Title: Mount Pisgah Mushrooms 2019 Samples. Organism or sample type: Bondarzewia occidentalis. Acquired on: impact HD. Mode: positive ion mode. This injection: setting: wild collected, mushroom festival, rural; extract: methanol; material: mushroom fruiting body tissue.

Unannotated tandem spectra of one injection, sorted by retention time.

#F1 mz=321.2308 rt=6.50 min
107.0562, 92
109.0397, 107
109.0727, 85
123.0550, 988
124.0590, 77
135.0555, 196
137.0697, 77
145.0796, 55
149.0720, 95
161.1080, 85
179.1223, 220
184.9563, 50
265.1656, 1000
266.1691, 196
279.1821, 65
319.2113, 58
321.2306, 476

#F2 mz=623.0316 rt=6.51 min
289.9330, 45
290.9108, 36
331.9446, 71
351.9486, 40
353.9453, 39
393.9626, 153
413.9685, 94
415.9613, 102
455.9811, 142
457.9766, 65
475.9916, 149
477.9858, 334
540.0028, 1000
541.0079, 80
558.0145, 323
623.0308, 897

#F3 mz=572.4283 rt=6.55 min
95.0568, 49
97.0716, 66
107.0585, 55
109.0725, 108
121.0712, 42
147.0907, 57
149.1090, 49
161.1096, 73
175.0541, 44
175.1254, 62
185.1138, 53
203.1228, 378
231.1205, 848
232.1230, 91
245.2096, 55
249.1334, 151
263.2180, 68
279.2185, 118
293.0989, 1000
294.1025, 222
569.3808, 43
569.5670, 52

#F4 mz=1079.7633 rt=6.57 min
231.1219, 27
271.1161, 950
272.1195, 133
551.3689, 1000
552.3723, 390
553.3757, 75

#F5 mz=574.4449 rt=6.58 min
95.0566, 59
97.0719, 44
117.0458, 40
119.0588, 64
133.0754, 41
149.1074, 47
157.0744, 46
161.1102, 56
163.0504, 36
175.1289, 87
185.1097, 81
203.1252, 211
207.1213, 36
213.1022, 46
231.1222, 596
232.1225, 101
245.2121, 49
272.1404, 38
277.2096, 59
293.0981, 1000
294.1052, 96
572.4011, 64

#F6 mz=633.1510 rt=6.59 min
73.0139, 25
105.0405, 23
122.0688, 25
149.1114, 22
161.1102, 30
180.0817, 25
207.0782, 29
223.0470, 51
224.0580, 27
226.0269, 28
268.9737, 35
293.0970, 48
301.0511, 50
351.1988, 43
355.0613, 24
357.0582, 55
357.1894, 79
358.1998, 25
405.3199, 22
630.4689, 29
631.4594, 147
633.1497, 1000

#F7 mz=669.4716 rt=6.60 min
123.0879, 15
140.0449, 15
162.0293, 21
168.0523, 15
187.1246, 16
249.2018, 18
301.2506, 15
317.1959, 125
318.1977, 28
323.1284, 16
335.2473, 16
345.2287, 15
357.1908, 29
373.2252, 85
375.2397, 40
622.0224, 65
623.0350, 25
635.4327, 21
666.4344, 40
666.5075, 25
667.4559, 248
669.4705, 1000

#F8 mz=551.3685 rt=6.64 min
271.1160, 1000
272.1191, 184
289.1299, 27
548.4280, 27
549.3490, 50
551.3662, 114

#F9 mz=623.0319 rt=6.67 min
289.9304, 75
331.9409, 129
351.9526, 66
353.9480, 46
393.9633, 190
413.9684, 137
415.9672, 170
416.9542, 42
455.9816, 152
457.9783, 55
475.9879, 247
477.9849, 394
478.9772, 42
540.0034, 1000
541.0058, 83
558.0118, 262
620.4144, 81
620.9150, 68
621.4130, 53
623.0322, 1000

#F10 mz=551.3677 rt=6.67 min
271.1154, 1000
272.1200, 167
273.1246, 27
289.1261, 32
551.3614, 104

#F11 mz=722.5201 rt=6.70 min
271.1193, 6
496.3226, 11
599.5025, 14
600.5109, 10
621.4909, 11
622.4937, 11
719.4813, 11
722.5198, 1000

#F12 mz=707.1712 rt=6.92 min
73.0152, 10
184.8702, 12
223.0463, 14
225.0244, 16
281.0797, 10
285.9990, 11
299.0443, 16
313.2625, 13
355.0565, 23
356.0624, 25
357.0584, 21
359.0137, 15
360.0200, 13
367.2350, 17
431.0804, 10
467.3700, 11
551.3300, 11
703.5248, 17
704.5148, 39
705.4609, 19
705.5285, 180
707.1701, 1000

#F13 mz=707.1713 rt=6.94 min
85.0746, 35
93.0419, 29
256.1557, 32
281.1221, 36
293.1179, 26
313.2653, 27
337.2611, 38
343.0036, 30
355.0591, 27
356.0639, 44
367.2355, 61
423.2613, 61
424.2690, 40
467.3618, 50
495.2673, 29
507.3905, 50
531.4012, 40
622.0322, 58
703.5141, 27
704.5249, 32
705.5301, 595
707.1723, 1000

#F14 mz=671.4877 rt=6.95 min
124.0627, 21
202.0254, 17
204.0424, 20
253.0869, 19
265.0626, 19
319.2103, 18
335.2097, 63
337.2616, 30
346.8680, 22
363.2217, 18
391.2469, 21
503.3010, 18
531.3562, 18
575.5135, 44
587.5305, 19
668.4973, 17
669.3857, 19
669.4724, 25
671.4859, 1000

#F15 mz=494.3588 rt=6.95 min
69.0365, 15
86.0689, 16
105.0433, 25
147.0878, 16
162.8843, 17
209.0570, 16
216.0839, 41
246.0948, 33
260.1128, 35
261.1148, 16
274.1297, 65
368.2115, 19
369.2214, 19
370.2310, 39
371.2368, 19
410.2561, 33
424.2761, 114
425.2824, 35
476.3519, 68
477.3531, 41
491.2887, 17
494.3580, 1000

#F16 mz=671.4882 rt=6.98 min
95.0558, 63
122.0678, 50
132.9642, 46
227.1191, 44
271.1035, 44
333.1951, 98
335.2100, 174
337.2643, 51
407.3379, 54
575.5031, 46
668.3846, 54
669.4659, 384
671.4886, 1000

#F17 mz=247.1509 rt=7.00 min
107.0315, 168
124.0617, 1000
133.0777, 91
135.0805, 54
148.0617, 91
165.0904, 90

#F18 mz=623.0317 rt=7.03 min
269.9214, 46
331.9408, 92
333.9410, 45
351.9473, 77
353.9474, 53
393.9641, 218
395.9592, 69
413.9680, 119
415.9662, 153
455.9792, 162
457.9767, 92
475.9893, 220
477.9846, 389
540.0053, 1000
541.0073, 101
558.0159, 296
623.0302, 968

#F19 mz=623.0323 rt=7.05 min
289.9284, 62
329.9460, 64
331.9445, 82
351.9537, 79
373.9573, 45
393.9630, 177
413.9686, 90
415.9638, 110
455.9824, 141
475.9875, 153
477.9834, 334
478.9892, 43
540.0032, 842
540.9994, 69
558.0140, 313
623.0314, 1000

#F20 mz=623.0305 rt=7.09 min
125.9657, 41
331.9426, 70
351.9489, 52
393.9624, 175
413.9702, 91
415.9686, 72
455.9809, 130
457.9854, 68
475.9893, 131
477.9857, 264
540.0042, 947
541.0071, 85
558.0136, 267
623.0311, 1000

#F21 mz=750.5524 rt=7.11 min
496.3222, 7
750.5523, 1000

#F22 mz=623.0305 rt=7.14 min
145.0520, 324
146.0581, 49
269.9193, 44
289.9319, 64
290.9098, 43
291.9193, 44
331.9422, 99
393.9620, 149
413.9655, 162
415.9660, 119
455.9784, 144
457.9761, 55
475.9891, 197
477.9851, 358
540.0042, 973
541.0048, 111
558.0115, 347
623.0317, 1000

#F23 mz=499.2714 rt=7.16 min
184.9604, 108
320.2251, 53
497.2830, 68
497.3829, 55
499.2693, 1000

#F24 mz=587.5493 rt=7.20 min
122.0727, 19
203.0139, 20
234.0553, 21
545.3400, 20
558.0175, 20
585.3108, 18
585.5124, 24
587.5466, 1000

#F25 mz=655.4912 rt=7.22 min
80.9146, 19
119.0602, 44
176.0419, 16
184.8689, 18
264.2524, 24
282.2651, 49
299.2935, 20
300.2987, 18
303.2144, 19
310.2927, 23
319.2162, 55
351.9531, 24
360.9302, 17
486.2874, 33
487.2823, 17
638.6211, 29
639.6214, 27
653.3407, 30
653.4229, 23
653.4986, 20
655.4899, 1000

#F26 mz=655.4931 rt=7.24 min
105.0424, 21
119.0591, 33
122.0679, 27
176.0461, 37
252.2570, 31
264.2558, 19
282.2693, 73
283.2717, 30
299.2906, 28
300.2805, 24
303.2195, 40
310.2983, 27
319.2104, 78
320.2081, 28
337.2620, 34
375.2432, 27
486.2910, 27
638.6083, 49
639.6110, 20
653.4111, 22
653.4771, 30
655.4899, 1000

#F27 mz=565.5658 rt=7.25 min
105.0412, 77
176.0450, 29
176.0844, 29
184.9588, 48
271.1202, 45
279.1062, 28
281.2797, 233
282.2657, 1000
283.2690, 240
284.2785, 47
299.2927, 265
300.3002, 87
309.3167, 197
310.2979, 951
311.3009, 247
312.3027, 60
327.3256, 288
328.3351, 79
443.2615, 29
505.2197, 32
562.3978, 47
565.5694, 85

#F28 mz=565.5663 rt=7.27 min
105.0425, 33
122.0697, 40
271.1147, 21
281.2800, 184
282.2664, 834
283.2692, 262
284.2757, 34
299.2908, 270
300.2934, 22
309.3139, 171
310.2985, 1000
311.2991, 178
317.1986, 21
327.3233, 232
328.3296, 49
562.3899, 36
562.5146, 21
563.3358, 23
565.5626, 60

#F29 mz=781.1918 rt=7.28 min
176.0464, 13
184.0520, 107
185.0558, 24
245.1072, 17
281.0338, 15
286.7715, 12
299.0467, 19
300.0480, 13
301.0445, 22
305.1906, 12
355.0622, 38
356.0616, 30
357.0538, 25
359.0193, 17
360.0164, 16
361.0165, 12
575.4984, 16
607.3853, 13
777.5649, 19
778.5657, 15
779.5319, 18
781.1912, 1000

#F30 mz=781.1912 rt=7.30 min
105.0375, 22
184.0527, 118
266.9887, 18
284.9938, 21
285.9938, 17
299.0537, 22
301.0544, 22
355.0585, 24
356.0597, 20
361.0110, 17
372.0962, 17
373.0885, 39
437.1910, 42
617.4687, 17
663.4612, 26
777.5673, 20
778.5687, 19
779.4594, 36
779.5764, 24
781.1902, 1000

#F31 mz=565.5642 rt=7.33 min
105.0423, 21
281.2817, 206
282.2655, 1000
283.2676, 192
299.2928, 309
300.2946, 71
309.3136, 205
310.2983, 1000
311.3006, 242
312.3051, 44
327.3260, 224
328.3266, 56
565.5676, 73

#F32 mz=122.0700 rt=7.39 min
77.0069, 478
78.0009, 51
79.0092, 122
79.0219, 304
80.0184, 75
95.0198, 244
103.0258, 853
104.0295, 55
105.0162, 432
105.0420, 1000
106.0194, 61
106.0450, 91

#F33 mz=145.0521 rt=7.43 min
62.8993, 35
64.8938, 22
74.9915, 33
95.0190, 29
101.0108, 50
105.0210, 28
119.0213, 21
121.9427, 33
128.0239, 1000
129.0227, 212
130.0216, 54
145.0528, 324

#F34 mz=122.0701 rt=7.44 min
77.0071, 570
78.0051, 115
79.0235, 393
80.0215, 122
81.0238, 77
95.0194, 217
103.0262, 598
104.0277, 106
105.0157, 254
105.0414, 1000
106.0442, 219

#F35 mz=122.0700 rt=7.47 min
77.0069, 461
78.0035, 80
79.0233, 351
80.0201, 75
95.0194, 45
96.0134, 46
102.0143, 46
103.0253, 607
104.0287, 150
105.0167, 403
105.0411, 1000
106.0451, 85
107.0289, 45

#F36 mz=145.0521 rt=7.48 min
62.8966, 49
101.0101, 23
103.9262, 26
105.0179, 20
119.0207, 22
121.9401, 48
128.0235, 1000
129.0220, 225
130.0146, 64
131.9350, 36
145.0515, 246

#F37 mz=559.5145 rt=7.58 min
105.0393, 73
122.0692, 45
123.0131, 51
145.0517, 78
146.8963, 39
175.0343, 53
176.0436, 44
184.8667, 45
335.2063, 46
557.2880, 48
557.4302, 191
557.4895, 148
559.5161, 1000

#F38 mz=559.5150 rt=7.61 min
105.0407, 74
122.0710, 55
145.0513, 41
176.0449, 53
179.0835, 42
184.9601, 99
333.1928, 36
557.4288, 109
557.4938, 157
559.5161, 1000

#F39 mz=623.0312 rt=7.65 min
145.0529, 59
162.0274, 50
167.9807, 57
176.0427, 49
269.9186, 66
287.9344, 54
289.9306, 64
310.9790, 53
331.9419, 65
351.9485, 84
393.9603, 216
413.9691, 170
415.9656, 137
455.9869, 161
457.9754, 68
475.9867, 202
477.9866, 353
540.0056, 982
541.0058, 108
558.0187, 306
619.4263, 61
623.0303, 1000

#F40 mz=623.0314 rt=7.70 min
242.9219, 54
269.9201, 87
291.9250, 52
331.9396, 87
351.9506, 65
353.9439, 66
354.9321, 55
371.9556, 93
393.9622, 216
413.9688, 61
415.9725, 128
435.9771, 58
455.9807, 144
457.9738, 75
475.9871, 204
477.9858, 469
540.0007, 1000
541.0062, 183
558.0161, 333
619.4382, 65
620.4339, 64
623.0310, 960

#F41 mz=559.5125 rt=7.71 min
105.0437, 37
145.0553, 28
162.0264, 45
163.0467, 28
176.0436, 65
184.9537, 39
200.9548, 34
233.0966, 36
234.0515, 36
285.1630, 36
557.4321, 150
559.5157, 1000

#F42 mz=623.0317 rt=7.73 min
245.9182, 50
331.9436, 84
332.9256, 45
333.9374, 88
351.9542, 98
393.9622, 220
394.9677, 44
395.9585, 49
413.9720, 98
415.9682, 48
455.9782, 158
457.9855, 46
475.9840, 143
476.9798, 50
477.9852, 368
540.0061, 821
541.0021, 114
558.0142, 175
621.3873, 46
621.4272, 69
621.4672, 49
623.0295, 1000

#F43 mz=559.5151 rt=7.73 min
105.0414, 39
133.9939, 32
145.0510, 75
161.9895, 31
162.0283, 74
176.0415, 52
184.8705, 42
184.9571, 38
192.9863, 42
301.1288, 42
557.4291, 126
557.4882, 97
559.5172, 1000

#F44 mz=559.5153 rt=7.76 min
105.0396, 41
145.0531, 79
162.0231, 34
176.0407, 52
181.0631, 46
192.9936, 32
203.0478, 31
205.0465, 47
223.0733, 33
251.1182, 47
281.1495, 38
557.3320, 38
557.4362, 70
557.4807, 69
559.5139, 1000

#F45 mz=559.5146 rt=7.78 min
122.0713, 28
133.9910, 25
139.0892, 32
145.0512, 35
162.0300, 25
181.0658, 40
184.9598, 48
191.0051, 25
192.9912, 26
204.0416, 39
227.0055, 27
262.1264, 28
557.4382, 136
557.4866, 41
559.5174, 1000

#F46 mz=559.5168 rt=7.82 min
145.0522, 49
160.0134, 38
162.0287, 33
165.0306, 34
172.0104, 32
176.0419, 42
184.8678, 34
184.9567, 55
192.9937, 41
202.0181, 34
205.0469, 72
341.1987, 58
557.3105, 36
557.3668, 42
557.4361, 120
559.5128, 1000

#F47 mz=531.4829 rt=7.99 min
162.0269, 95
176.0437, 76
181.0628, 44
184.9605, 91
197.0580, 48
346.9637, 56
349.2248, 42
365.0920, 49
529.2481, 40
529.3474, 114
531.4818, 1000

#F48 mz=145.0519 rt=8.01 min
62.8972, 35
64.8941, 31
74.9887, 23
88.0112, 21
101.0108, 43
103.9282, 29
105.0203, 23
121.9387, 51
128.0233, 1000
129.0225, 206
130.0163, 41
131.9359, 56
145.0511, 278

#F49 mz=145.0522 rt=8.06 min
62.8958, 68
77.0082, 41
101.0102, 54
115.0273, 21
119.0214, 53
121.9392, 106
123.9413, 34
127.0220, 20
128.0240, 1000
129.0214, 234
130.0180, 30
131.9342, 22
145.0522, 352

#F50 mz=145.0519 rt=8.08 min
62.8961, 51
77.0079, 33
95.0190, 32
101.0113, 62
105.0176, 43
121.9371, 55
128.0233, 1000
129.0221, 209
130.0144, 20
131.9341, 27
145.0518, 240

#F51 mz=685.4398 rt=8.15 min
162.0261, 67
176.0451, 85
181.0648, 56
253.1238, 54
394.9912, 54
622.0226, 103
683.4358, 735
683.5597, 72
683.6329, 66
685.4338, 1000

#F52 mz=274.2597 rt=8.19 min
70.0327, 100
80.9188, 89
88.0464, 100
105.0423, 81
106.0586, 99
184.9599, 147
205.0832, 97
230.1217, 52
233.1140, 59
254.2336, 128
255.2334, 66
256.2500, 200
274.2586, 1000

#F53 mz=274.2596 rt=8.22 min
88.0452, 120
102.0621, 50
106.0571, 50
203.0671, 57
230.1175, 70
254.2322, 79
256.2494, 192
274.2597, 1000

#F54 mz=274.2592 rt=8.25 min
70.0318, 88
88.0450, 106
91.0246, 39
102.0603, 85
106.0554, 135
191.0693, 65
254.2274, 87
256.2502, 131
274.2601, 1000

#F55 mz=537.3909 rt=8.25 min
90.9467, 57
105.0402, 85
133.9937, 68
162.0281, 65
176.0455, 145
177.0466, 32
184.9602, 172
192.9890, 36
223.0751, 35
242.9281, 37
256.2496, 50
262.2393, 31
279.1473, 32
282.2672, 219
283.2684, 59
311.2812, 32
336.7926, 33
365.1613, 47
535.3129, 60
537.3912, 1000

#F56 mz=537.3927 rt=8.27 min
105.0402, 43
122.0700, 70
123.0164, 32
133.9921, 29
158.9418, 23
160.0079, 25
162.0276, 44
162.9739, 23
176.0443, 83
184.9584, 118
192.9862, 22
242.9211, 30
256.2461, 42
282.2666, 134
339.1743, 32
341.2010, 23
369.2031, 40
453.7735, 22
499.2701, 30
535.2858, 28
535.3544, 25
537.3925, 1000

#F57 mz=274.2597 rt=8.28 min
70.0326, 60
88.0472, 97
91.0237, 58
105.0410, 53
172.0652, 50
184.9606, 51
233.1150, 64
254.2315, 101
256.2480, 139
274.2598, 1000

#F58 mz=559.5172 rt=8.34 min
133.9941, 36
162.0268, 54
176.0437, 55
184.9619, 57
216.9068, 26
242.9178, 24
295.1086, 25
346.9714, 28
357.1412, 28
557.4358, 172
557.5080, 41
559.5153, 1000

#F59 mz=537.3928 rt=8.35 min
105.0390, 34
133.9947, 30
146.9767, 21
162.0249, 53
176.0449, 84
177.0461, 16
184.9595, 59
192.9888, 22
205.0447, 26
256.2530, 22
281.2836, 31
282.2655, 80
283.2637, 20
299.2954, 43
311.2814, 22
338.0479, 19
341.1900, 25
346.9564, 17
369.2019, 19
390.2538, 17
535.3151, 24
537.3920, 1000

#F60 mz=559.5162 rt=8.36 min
80.9155, 23
176.0089, 37
176.0453, 98
184.9608, 92
231.0858, 26
232.0845, 22
269.1248, 28
338.0440, 45
557.2892, 23
557.4330, 67
557.4964, 188
559.5147, 1000

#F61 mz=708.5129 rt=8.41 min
80.9158, 88
176.0430, 95
177.0442, 46
341.1904, 42
366.0470, 40
437.1911, 45
439.1972, 198
440.1852, 39
495.2602, 766
496.2688, 243
551.3304, 874
552.3289, 487
553.3286, 86
607.3903, 949
608.3898, 430
609.3974, 78
663.4520, 1000
664.4579, 362
665.4652, 91
674.6061, 39
705.4865, 56
708.5214, 80

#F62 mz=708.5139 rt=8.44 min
133.9953, 37
176.0416, 67
184.9562, 31
221.0980, 28
437.1874, 42
439.1991, 145
440.2022, 45
495.2637, 684
496.2654, 246
551.3257, 1000
552.3295, 401
553.3263, 104
607.3918, 947
608.3932, 535
609.3961, 78
663.4534, 628
664.4560, 384
665.4607, 161
705.4758, 35
705.6044, 34
706.4928, 30
708.5132, 42

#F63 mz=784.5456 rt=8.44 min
103.0250, 49
105.0418, 1000
106.0442, 71
122.0702, 856
123.0728, 148
124.0615, 221
162.0274, 56
176.0436, 85
184.0523, 617
184.9577, 78
185.0561, 54
495.2610, 278
496.2624, 49
551.3227, 311
552.3273, 131
607.3937, 509
608.3951, 133
663.4554, 379
664.4573, 208
665.4492, 75
781.7413, 55
782.5745, 109
